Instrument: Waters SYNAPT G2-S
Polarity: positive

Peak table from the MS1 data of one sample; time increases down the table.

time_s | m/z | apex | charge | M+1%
807 | 121.958 | 6.0e2 | - | -
807 | 138.964 | 5.9e2 | - | -
807 | 118.066 | 4.6e2 | - | -
807 | 107.961 | 3.7e2 | - | -
811 | 213.889 | 6.9e2 | - | -
811 | 197.916 | 5.8e2 | - | -
811 | 225.911 | 4.8e2 | - | -
811 | 156.889 | 4.4e2 | - | -
811 | 129.935 | 3.5e2 | - | -
819 | 230.891 | 1.0e3 | - | -
819 | 149.954 | 9.1e2 | - | -
819 | 218.867 | 8.0e2 | - | -
819 | 136.463 | 7.6e2 | - | -
819 | 334.065 | 4.7e2 | - | -
819 | 183.957 | 4.5e2 | - | -
819 | 217.859 | 4.1e2 | - | -
819 | 196.410 | 4.1e2 | - | -
819 | 186.956 | 3.6e2 | - | -
819 | 130.008 | 3.5e2 | - | -
819 | 142.931 | 3.3e2 | - | -
819 | 185.892 | 2.8e2 | - | -
819 | 199.892 | 1.9e2 | - | -
819 | 226.394 | 1.7e2 | - | -
822 | 201.887 | 9.1e2 | - | -
822 | 303.883 | 9.1e2 | - | -
822 | 392.814 | 8.9e2 | - | -
822 | 113.940 | 8.0e2 | - | -
822 | 258.886 | 7.5e2 | - | -
822 | 279.864 | 7.0e2 | - | -
822 | 139.964 | 6.6e2 | - | -
822 | 193.917 | 6.6e2 | - | -
822 | 411.756 | 5.9e2 | - | -
822 | 219.898 | 5.1e2 | - | -
822 | 219.929 | 4.5e2 | - | -
822 | 172.862 | 4.3e2 | - | -
822 | 408.786 | 3.8e2 | - | -
822 | 453.785 | 3.1e2 | - | -
822 | 112.979 | 2.9e2 | - | -
822 | 261.909 | 2.6e2 | - | -
822 | 260.885 | 2.5e2 | - | -
